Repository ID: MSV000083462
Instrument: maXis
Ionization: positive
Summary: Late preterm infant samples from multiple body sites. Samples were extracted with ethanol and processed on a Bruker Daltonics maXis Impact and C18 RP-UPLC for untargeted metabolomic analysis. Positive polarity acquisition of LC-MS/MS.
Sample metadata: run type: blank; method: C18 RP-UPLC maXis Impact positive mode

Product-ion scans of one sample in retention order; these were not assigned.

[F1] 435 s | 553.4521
# Ion m/z | RA
71.089 | 2
73.069 | 3
85.106 | 10
89.063 | 49
90.068 | 2
99.121 | 2
107.079 | 2
111.121 | 4
113.136 | 4
117.095 | 5
125.138 | 2
127.152 | 3
133.091 | 77
134.094 | 7
144.083 | 7
166.096 | 2
177.118 | 32
178.121 | 4
183.218 | 2
195.130 | 2
221.145 | 7
283.185 | 3
289.172 | 4
327.211 | 3
331.182 | 2
333.203 | 4
371.240 | 9
375.212 | 3
377.228 | 3
384.260 | 8
384.756 | 3
399.288 | 2
419.235 | 2
551.375 | 100
553.450 | 3

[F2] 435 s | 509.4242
# Ion m/z | RA
71.090 | 2
83.089 | 2
85.104 | 7
89.064 | 38
97.105 | 2
99.120 | 2
111.120 | 4
113.139 | 2
117.095 | 3
133.091 | 48
134.095 | 5
144.082 | 3
177.119 | 20
178.126 | 3
195.132 | 2
221.148 | 2
239.155 | 2
274.189 | 2
283.186 | 4
289.172 | 8
327.213 | 7
331.187 | 4
333.200 | 5
340.235 | 3
375.215 | 3
377.229 | 3
415.199 | 2
419.242 | 3
433.208 | 4
507.349 | 100

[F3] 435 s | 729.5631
# Ion m/z | RA
71.089 | 3
85.105 | 8
87.048 | 5
89.064 | 36
97.105 | 2
99.121 | 6
111.121 | 4
113.138 | 6
117.094 | 7
125.139 | 3
127.152 | 6
131.076 | 4
133.091 | 100
134.095 | 9
141.168 | 2
161.122 | 2
175.103 | 4
177.119 | 46
178.123 | 5
183.218 | 4
221.147 | 9
227.244 | 4
239.152 | 2
265.175 | 4
271.272 | 5
272.276 | 2
283.187 | 2
309.203 | 3
315.301 | 7
353.229 | 2
385.193 | 2
386.197 | 2
547.351 | 4
726.496 | 2
727.483 | 9
729.565 | 7

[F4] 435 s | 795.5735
# Ion m/z | RA
133.091 | 1
793.557 | 1
795.574 | 100

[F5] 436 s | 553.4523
# Ion m/z | RA
71.090 | 7
85.105 | 19
87.048 | 7
89.064 | 69
90.067 | 4
97.106 | 3
99.120 | 4
111.120 | 5
113.137 | 5
117.095 | 7
125.136 | 3
127.151 | 5
133.091 | 100
134.094 | 6
144.082 | 6
166.097 | 3
175.103 | 4
177.118 | 41
178.121 | 3
221.146 | 6
239.160 | 4
265.176 | 2
283.185 | 4
289.172 | 4
315.304 | 2
327.213 | 4
333.198 | 7
371.244 | 10
375.211 | 4
377.226 | 5
384.260 | 7
384.760 | 3
419.239 | 4
509.429 | 3
551.376 | 58
553.449 | 4

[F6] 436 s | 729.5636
# Ion m/z | RA
71.090 | 4
85.105 | 10
87.048 | 5
89.064 | 40
90.067 | 2
97.105 | 3
99.122 | 4
107.074 | 2
111.121 | 5
113.137 | 6
117.096 | 9
125.138 | 3
127.153 | 7
131.076 | 6
133.091 | 100
134.095 | 8
141.169 | 3
161.123 | 3
175.105 | 5
177.119 | 50
178.123 | 6
183.217 | 9
221.146 | 10
227.245 | 5
265.175 | 6
271.273 | 5
283.186 | 2
309.202 | 2
315.300 | 6
327.214 | 3
353.231 | 2
503.327 | 3
547.354 | 5
726.496 | 2
727.486 | 8
729.565 | 7

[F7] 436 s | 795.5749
# Ion m/z | RA
133.091 | 1
793.561 | 1
795.574 | 100

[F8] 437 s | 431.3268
# Ion m/z | RA
71.089 | 4
80.060 | 3
85.107 | 5
87.050 | 4
89.063 | 32
102.071 | 11
103.044 | 3
121.104 | 3
124.087 | 8
133.090 | 35
134.093 | 6
146.100 | 4
159.121 | 4
163.038 | 3
177.120 | 7
189.049 | 4
207.061 | 8
227.108 | 3
233.073 | 4
251.090 | 19
252.093 | 4
262.133 | 3
277.106 | 13
296.201 | 3
321.132 | 6
365.162 | 5
393.337 | 4
406.277 | 9
406.775 | 7
409.192 | 3
428.287 | 100
428.789 | 83
429.247 | 4
429.294 | 23
429.335 | 61
429.793 | 5

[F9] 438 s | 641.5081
# Ion m/z | RA
71.089 | 6
85.105 | 10
87.049 | 3
89.064 | 55
97.104 | 2
99.120 | 3
111.120 | 5
113.137 | 7
117.095 | 6
125.135 | 2
127.153 | 7
131.075 | 4
133.091 | 100
134.094 | 8
141.171 | 3
175.101 | 3
177.119 | 41
178.122 | 4
183.218 | 6
221.145 | 8
227.247 | 5
239.158 | 2
271.274 | 4
283.185 | 2
315.300 | 3
362.245 | 2
371.243 | 2
384.262 | 2
406.274 | 2
415.271 | 3
459.297 | 6
460.302 | 2
472.317 | 8
472.812 | 4
639.430 | 7
641.506 | 5

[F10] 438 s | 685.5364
# Ion m/z | RA
71.090 | 3
85.105 | 10
87.048 | 4
89.063 | 45
97.103 | 2
99.120 | 4
111.121 | 4
113.137 | 7
117.096 | 7
127.153 | 7
131.074 | 5
133.091 | 100
134.094 | 7
135.109 | 2
141.169 | 3
161.123 | 2
175.104 | 3
177.118 | 45
178.122 | 4
183.218 | 10
221.146 | 7
227.245 | 5
265.176 | 3
271.272 | 5
283.188 | 3
315.304 | 4
316.305 | 2
362.247 | 2
371.243 | 2
384.260 | 3
459.298 | 2
503.322 | 5
516.349 | 5
516.841 | 2
683.462 | 4
685.533 | 5

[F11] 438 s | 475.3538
# Ion m/z | RA
58.047 | 6
71.090 | 3
73.032 | 6
80.059 | 9
85.106 | 3
87.050 | 5
89.064 | 37
90.067 | 4
102.071 | 11
111.079 | 3
117.095 | 4
124.086 | 11
131.078 | 3
133.091 | 52
134.095 | 4
143.095 | 2
155.106 | 4
177.119 | 15
189.049 | 3
205.093 | 2
207.062 | 5
233.077 | 4
251.091 | 6
271.138 | 3
277.101 | 6
318.219 | 4
340.239 | 3
411.150 | 3
449.177 | 3
450.305 | 7
472.315 | 100
472.816 | 72
473.361 | 67
473.813 | 5

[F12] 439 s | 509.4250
# Ion m/z | RA
71.089 | 10
83.089 | 4
85.105 | 15
89.063 | 78
97.106 | 4
99.120 | 3
107.072 | 4
111.121 | 8
113.137 | 3
117.096 | 6
127.153 | 4
133.091 | 100
134.094 | 7
144.080 | 3
177.119 | 35
178.121 | 3
183.215 | 3
221.146 | 6
239.156 | 6
274.190 | 3
283.186 | 5
289.173 | 6
327.212 | 12
331.183 | 2
333.201 | 8
340.232 | 4
375.213 | 4
377.227 | 5
419.240 | 4
463.269 | 4
507.346 | 11
509.425 | 3

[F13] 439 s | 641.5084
# Ion m/z | RA
71.090 | 5
85.105 | 14
87.048 | 5
89.064 | 55
90.066 | 2
97.106 | 2
99.121 | 5
111.121 | 4
113.136 | 6
117.096 | 7
127.153 | 7
131.075 | 5
133.091 | 100
134.093 | 5
141.168 | 3
161.125 | 3
175.104 | 3
177.118 | 53
178.122 | 5
183.217 | 9
221.147 | 9
227.246 | 3
265.176 | 3
271.274 | 4
283.183 | 2
315.302 | 4
327.213 | 3
340.231 | 4
362.245 | 3
415.265 | 2
459.298 | 5
472.314 | 7
472.819 | 3
597.477 | 2
639.434 | 4
641.508 | 4

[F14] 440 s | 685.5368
# Ion m/z | RA
71.089 | 4
85.106 | 11
87.048 | 5
89.064 | 46
90.069 | 3
97.105 | 2
99.121 | 4
107.074 | 2
111.120 | 3
113.138 | 7
117.095 | 7
125.139 | 3
127.153 | 8
131.075 | 6
133.091 | 100
134.095 | 8
135.106 | 2
141.170 | 2
161.124 | 2
175.103 | 4
177.119 | 46
178.123 | 3
183.218 | 12
221.147 | 11
227.245 | 3
265.175 | 4
271.276 | 3
315.302 | 6
362.246 | 2
384.260 | 3
406.278 | 2
428.287 | 3
459.297 | 2
503.325 | 5
683.458 | 4
685.532 | 3

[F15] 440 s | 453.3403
# Ion m/z | RA
58.048 | 4
71.090 | 4
73.033 | 8
80.058 | 7
85.105 | 8
87.048 | 5
89.064 | 38
102.071 | 13
111.078 | 4
117.092 | 3
119.089 | 3
124.085 | 9
131.077 | 3
133.091 | 57
134.096 | 5
155.102 | 6
177.119 | 20
189.051 | 3
196.091 | 3
205.057 | 3
207.060 | 6
218.100 | 3
223.069 | 3
225.075 | 3
233.081 | 3
249.125 | 3
251.086 | 6
277.104 | 11
296.202 | 3
386.329 | 3
428.285 | 9
428.792 | 5
450.301 | 100
450.803 | 83
451.303 | 24
451.801 | 7

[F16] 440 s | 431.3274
# Ion m/z | RA
58.048 | 4
71.089 | 5
73.032 | 7
80.057 | 5
85.104 | 5
87.049 | 5
89.063 | 42
95.092 | 3
102.072 | 12
123.121 | 3
124.085 | 8
133.091 | 41
147.123 | 3
159.120 | 3
163.036 | 3
177.118 | 11
207.062 | 12
218.107 | 3
233.076 | 6
251.086 | 12
274.192 | 4
277.105 | 13
296.206 | 3
321.135 | 4
365.160 | 5
384.260 | 3
393.368 | 5
406.275 | 11
406.774 | 10
407.276 | 3
428.288 | 100
428.789 | 94
429.256 | 3
429.292 | 31
429.334 | 79
429.791 | 5

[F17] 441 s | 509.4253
# Ion m/z | RA
71.090 | 12
83.089 | 3
85.105 | 22
87.048 | 2
89.064 | 69
90.067 | 4
97.106 | 2
99.120 | 5
107.074 | 6
111.122 | 3
113.136 | 5
117.094 | 4
127.153 | 5
133.091 | 100
134.094 | 7
141.172 | 2
177.119 | 36
178.121 | 3
183.218 | 5
195.129 | 3
221.147 | 6
239.157 | 5
271.275 | 2
274.191 | 6
283.187 | 4
289.174 | 5
315.299 | 2
318.726 | 2
327.214 | 10
333.203 | 6
334.207 | 2
340.232 | 4
377.233 | 3
463.274 | 2
507.347 | 6
509.422 | 3

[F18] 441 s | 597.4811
# Ion m/z | RA
71.089 | 5
85.106 | 11
87.048 | 3
89.064 | 57
90.068 | 2
99.122 | 5
107.076 | 3
111.119 | 3
113.137 | 7
117.096 | 5
127.153 | 8
131.076 | 3
133.091 | 100
134.094 | 6
135.107 | 2
141.170 | 3
177.119 | 40
178.123 | 5
183.217 | 12
221.147 | 8
227.245 | 2
239.157 | 2
271.273 | 4
283.186 | 3
315.301 | 3
318.218 | 3
327.212 | 2
340.232 | 4
362.245 | 4
371.243 | 4
384.261 | 3
415.272 | 6
428.286 | 7
553.454 | 3
595.403 | 3
597.482 | 4

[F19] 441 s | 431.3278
# Ion m/z | RA
58.048 | 6
73.032 | 7
80.059 | 9
85.105 | 7
87.048 | 9
89.063 | 34
90.067 | 3
102.072 | 13
124.086 | 14
133.091 | 41
134.093 | 3
146.101 | 3
155.106 | 3
163.035 | 4
177.118 | 11
181.046 | 3
196.093 | 3
207.063 | 8
218.106 | 4
227.112 | 5
233.078 | 6
251.089 | 15
271.138 | 5
274.190 | 3
277.105 | 8
321.134 | 5
365.158 | 3
406.279 | 7
406.775 | 6
409.188 | 3
411.386 | 3
428.288 | 100
428.791 | 91
429.291 | 23
429.335 | 56
429.794 | 8

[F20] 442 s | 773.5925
# Ion m/z | RA
71.090 | 3
85.106 | 8
87.048 | 5
89.064 | 42
90.067 | 3
97.105 | 2
99.121 | 4
111.121 | 2
113.137 | 7
117.096 | 8
125.136 | 2
127.153 | 8
131.076 | 6
133.091 | 100
134.095 | 6
135.107 | 2
141.169 | 3
161.123 | 4
175.104 | 5
177.119 | 52
178.122 | 5
183.218 | 18
184.220 | 3
219.132 | 2
221.147 | 14
227.245 | 6
228.251 | 2
265.174 | 4
271.273 | 9
272.277 | 2
309.204 | 3
315.303 | 9
406.272 | 2
428.288 | 3
591.383 | 4
773.595 | 8

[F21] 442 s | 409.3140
# Ion m/z | RA
73.033 | 4
80.056 | 3
85.105 | 8
87.048 | 4
89.064 | 32
102.070 | 7
124.086 | 3
133.091 | 30
134.094 | 3
161.073 | 4
174.081 | 4
177.120 | 9
181.044 | 6
183.085 | 6
189.054 | 3
205.100 | 5
207.064 | 10
225.074 | 2
233.079 | 12
240.115 | 3
251.088 | 13
252.090 | 2
274.695 | 3
275.201 | 3
277.105 | 11
321.136 | 3
322.140 | 3
365.158 | 4
366.171 | 3
384.259 | 6
384.763 | 10
385.259 | 4
406.276 | 58
406.776 | 100
407.278 | 30
407.777 | 8

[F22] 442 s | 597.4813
# Ion m/z | RA
71.089 | 6
85.105 | 12
87.048 | 4
89.064 | 55
90.067 | 2
97.105 | 3
99.121 | 5
107.075 | 3
111.121 | 5
113.138 | 7
117.096 | 7
125.138 | 3
127.152 | 6
131.075 | 3
133.091 | 100
134.094 | 6
135.108 | 2
175.102 | 2
177.119 | 37
178.122 | 3
183.218 | 10
221.148 | 8
227.245 | 2
271.275 | 3
283.185 | 2
315.303 | 2
318.219 | 4
340.235 | 4
362.245 | 5
371.242 | 4
384.260 | 3
415.268 | 5
428.289 | 6
428.791 | 2
553.450 | 2
597.485 | 3

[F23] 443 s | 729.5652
# Ion m/z | RA
71.089 | 3
85.106 | 8
87.049 | 4
89.064 | 41
90.068 | 2
99.121 | 4
107.075 | 2
111.121 | 4
113.137 | 7
117.096 | 7
127.153 | 7
131.075 | 5
133.091 | 100
134.094 | 7
135.100 | 2
141.169 | 4
161.124 | 4
175.104 | 5
177.119 | 47
178.122 | 4
183.218 | 14
184.221 | 2
221.147 | 11
227.245 | 5
265.175 | 4
271.273 | 8
309.205 | 3
315.301 | 6
316.305 | 2
384.261 | 3
384.764 | 2
406.277 | 3
428.288 | 2
503.329 | 2
547.354 | 5
729.567 | 5

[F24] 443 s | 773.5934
# Ion m/z | RA
71.089 | 3
85.105 | 10
87.048 | 6
89.064 | 44
90.067 | 2
99.121 | 4
111.121 | 4
113.137 | 7
117.096 | 11
127.154 | 8
131.075 | 7
133.091 | 100
134.094 | 8
135.105 | 2
141.169 | 4
161.124 | 4
175.104 | 8
177.119 | 50
178.122 | 4
183.218 | 18
184.222 | 3
219.131 | 2
221.146 | 11
227.246 | 7
265.174 | 5
271.274 | 7
309.202 | 3
315.303 | 7
316.304 | 2
353.233 | 2
406.278 | 3
428.289 | 3
428.798 | 2
591.379 | 4
770.519 | 2
773.594 | 7

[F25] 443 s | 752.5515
# Ion m/z | RA
751.548 | 100
752.552 | 36

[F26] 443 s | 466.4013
# Ion m/z | RA
71.089 | 14
83.090 | 3
85.106 | 25
89.064 | 92
90.067 | 8
97.103 | 4
99.121 | 4
107.074 | 4
111.122 | 6
113.136 | 6
117.096 | 5
127.154 | 5
133.091 | 100
134.095 | 5
141.169 | 4
151.106 | 3
177.120 | 33
178.124 | 6
183.217 | 6
195.130 | 7
221.147 | 3
239.160 | 8
283.186 | 22
284.189 | 3
289.171 | 6
296.206 | 3
318.217 | 7
333.200 | 6
375.208 | 4
377.229 | 5
419.240 | 4
421.254 | 2

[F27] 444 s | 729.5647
# Ion m/z | RA
71.090 | 5
73.068 | 2
85.105 | 11
87.048 | 5
89.064 | 50
90.067 | 3
97.106 | 2
99.122 | 5
107.076 | 2
111.122 | 3
113.137 | 7
117.095 | 9
127.153 | 7
131.075 | 6
133.091 | 100
134.095 | 7
141.169 | 3
161.122 | 2
175.104 | 5
177.119 | 48
178.123 | 4
183.218 | 17
184.220 | 2
221.146 | 10
227.246 | 6
265.174 | 4
271.274 | 6
283.186 | 2
309.203 | 3
315.302 | 6
384.259 | 3
406.275 | 3
406.775 | 2
428.287 | 3
547.354 | 3
729.565 | 5

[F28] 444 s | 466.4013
# Ion m/z | RA
69.073 | 2
71.090 | 11
85.106 | 22
87.048 | 4
89.064 | 94
90.067 | 4
97.107 | 3
99.121 | 5
107.076 | 4
111.122 | 6
113.135 | 4
117.095 | 7
123.123 | 2
125.137 | 3
127.155 | 5
133.091 | 100
134.095 | 10
144.086 | 2
151.103 | 3
166.095 | 3
177.119 | 36
178.124 | 5
183.218 | 6
195.131 | 7
239.157 | 8
283.185 | 18
284.186 | 3
289.172 | 6
290.173 | 2
296.204 | 3
318.217 | 12
333.201 | 9
375.209 | 4
377.230 | 5
403.335 | 3
419.240 | 3

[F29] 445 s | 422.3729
# Ion m/z | RA
69.073 | 1
71.089 | 4
83.089 | 1
85.106 | 8
86.108 | 3
89.063 | 37
90.068 | 2
97.104 | 1
99.121 | 3
106.994 | 2
107.073 | 2
113.138 | 3
127.151 | 1
133.092 | 39
134.095 | 3
134.988 | 11
151.103 | 4
153.001 | 37
154.003 | 1
162.986 | 29
177.119 | 9
180.960 | 2
180.996 | 100
182.001 | 4
195.129 | 3
199.007 | 13
237.063 | 6
239.156 | 12
240.163 | 2
255.076 | 2
274.191 | 6
289.171 | 1
311.135 | 2
333.201 | 2
375.219 | 1
415.206 | 2

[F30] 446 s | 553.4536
# Ion m/z | RA
71.090 | 7
85.105 | 16
87.049 | 3
89.064 | 75
90.067 | 3
97.106 | 2
99.121 | 3
107.075 | 3
111.122 | 3
113.137 | 7
117.096 | 5
127.153 | 7
131.075 | 3
133.091 | 100
134.095 | 8
141.169 | 3
177.119 | 40
178.123 | 3
183.219 | 9
184.223 | 2
221.145 | 6
227.245 | 4
239.158 | 3
271.272 | 2
283.186 | 4
296.204 | 4
296.708 | 2
315.300 | 3
318.218 | 5
327.216 | 4
340.232 | 11
340.735 | 4
362.245 | 2
371.244 | 9
509.424 | 2
553.454 | 3

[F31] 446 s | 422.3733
# Ion m/z | RA
89.064 | 2
133.091 | 3
134.989 | 10
153.001 | 40
154.004 | 1
162.985 | 32
171.011 | 1
180.997 | 100
182.001 | 4
199.008 | 16
237.062 | 4
255.073 | 1
311.138 | 2

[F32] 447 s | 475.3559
# Ion m/z | RA
58.046 | 4
80.059 | 5
87.049 | 5
89.064 | 34
102.074 | 6
117.094 | 4
119.092 | 6
123.123 | 5
124.084 | 11
133.091 | 49
135.125 | 5
137.006 | 49
147.026 | 6
155.107 | 7
177.118 | 22
180.997 | 8
191.019 | 12
191.192 | 7
193.066 | 5
200.999 | 6
219.013 | 87
233.074 | 4
237.026 | 11
251.090 | 4
275.079 | 4
293.087 | 11
318.222 | 6
349.152 | 10
449.190 | 5
450.300 | 4
450.804 | 9
472.318 | 100
472.818 | 62
473.320 | 24
473.363 | 43
473.818 | 6

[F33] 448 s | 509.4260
# Ion m/z | RA
71.090 | 8
83.089 | 2
85.105 | 17
87.049 | 2
89.064 | 67
90.068 | 3
97.105 | 4
99.121 | 3
107.076 | 2
111.121 | 3
113.136 | 4
117.095 | 4
127.154 | 5
131.076 | 2
133.091 | 100
134.096 | 7
135.108 | 2
141.169 | 3
151.105 | 2
177.119 | 34
178.123 | 4
183.083 | 2
183.219 | 10
195.132 | 3
205.100 | 3
221.146 | 3
227.244 | 2
239.161 | 3
271.275 | 2
274.190 | 6
283.185 | 6
296.205 | 45
296.706 | 15
297.206 | 3
327.215 | 12
509.426 | 2

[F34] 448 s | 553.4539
# Ion m/z | RA
71.090 | 6
85.105 | 14
87.048 | 4
89.064 | 63
90.067 | 3
97.106 | 2
99.121 | 4
107.076 | 3
111.120 | 3
113.138 | 7
117.095 | 4
127.153 | 6
131.075 | 2
133.091 | 100
134.095 | 9
141.169 | 3
177.119 | 41
178.123 | 5
183.218 | 11
195.132 | 3
221.148 | 4
227.246 | 2
239.157 | 3
271.273 | 3
283.186 | 3
296.204 | 5
315.303 | 2
318.218 | 5
318.721 | 3
327.214 | 4
340.232 | 26
340.734 | 8
341.237 | 3
371.243 | 9
509.422 | 2
553.450 | 3

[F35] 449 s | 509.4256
# Ion m/z | RA
71.090 | 10
73.068 | 2
83.090 | 3
85.105 | 19
87.048 | 4
89.064 | 87
90.068 | 3
99.121 | 3
107.076 | 2
111.122 | 3
113.137 | 5
117.097 | 5
127.153 | 6
131.074 | 2
133.091 | 100
134.094 | 8
141.169 | 3
151.102 | 2
177.119 | 37
178.121 | 3
183.218 | 7
195.129 | 2
221.146 | 4
227.247 | 2
239.156 | 4
271.274 | 2
274.190 | 7
283.184 | 6
296.204 | 29
296.705 | 11
297.208 | 3
327.214 | 10
328.217 | 2
340.234 | 2
465.395 | 2
507.337 | 2

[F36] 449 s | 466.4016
# Ion m/z | RA
71.089 | 9
83.090 | 3
85.106 | 20
86.109 | 2
87.048 | 4
89.064 | 89
90.068 | 5
97.104 | 4
99.121 | 3
107.076 | 3
111.121 | 4
113.137 | 5
117.095 | 3
127.152 | 3
133.091 | 100
134.095 | 8
141.168 | 2
151.102 | 3
152.999 | 3
161.070 | 3
162.984 | 3
177.118 | 32
178.121 | 4
180.997 | 18
183.218 | 5
195.131 | 8
199.008 | 3
221.148 | 2
237.058 | 2
239.157 | 8
252.177 | 14
253.176 | 2
271.272 | 2
277.104 | 2
283.187 | 14
321.134 | 2

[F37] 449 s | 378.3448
# Ion m/z | RA
71.090 | 15
85.106 | 31
86.108 | 5
89.064 | 100
90.068 | 5
99.120 | 5
105.073 | 3
107.074 | 9
113.139 | 3
127.155 | 6
133.091 | 77
134.092 | 8
145.107 | 6
151.104 | 12
159.122 | 5
177.117 | 16
178.122 | 3
195.130 | 49
196.128 | 3
230.161 | 6

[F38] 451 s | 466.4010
# Ion m/z | RA
71.090 | 8
73.070 | 2
83.089 | 2
85.106 | 16
87.049 | 3
89.064 | 86
90.068 | 3
97.105 | 3
99.121 | 4
107.076 | 3
111.122 | 2
113.137 | 6
117.096 | 1
127.152 | 5
133.091 | 100
134.096 | 6
135.099 | 2
141.167 | 2
151.101 | 2
153.001 | 3
161.071 | 4
162.985 | 2
177.118 | 28
178.124 | 2
180.997 | 8
183.217 | 6
195.130 | 7
199.008 | 3
221.147 | 2
237.063 | 2
239.158 | 6
252.175 | 9
283.186 | 14
284.188 | 2
318.216 | 2
399.340 | 2

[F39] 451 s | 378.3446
# Ion m/z | RA
71.090 | 15
85.105 | 30
89.064 | 100
90.067 | 5
99.122 | 5
107.074 | 9
111.120 | 3
113.133 | 2
127.153 | 3
133.091 | 76
134.094 | 9
139.057 | 3
151.101 | 22
152.104 | 3
177.119 | 13
183.220 | 3
195.130 | 49
196.133 | 5
230.162 | 3

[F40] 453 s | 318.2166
# Ion m/z | RA
100.995 | 3
105.038 | 10
106.042 | 4
137.017 | 2
139.058 | 6
145.022 | 5
148.062 | 5
149.065 | 25
150.068 | 18
161.071 | 17
163.033 | 14
174.078 | 4
181.044 | 11
183.082 | 11
185.075 | 2
189.049 | 8
205.098 | 21
207.061 | 40
208.064 | 3
225.073 | 9
227.111 | 17
231.063 | 2
233.079 | 25
249.074 | 2
251.089 | 42
252.090 | 5
252.168 | 2
259.096 | 4
274.190 | 4
275.197 | 5
277.107 | 22
278.120 | 3
295.115 | 3
296.204 | 12
296.699 | 5
318.216 | 100
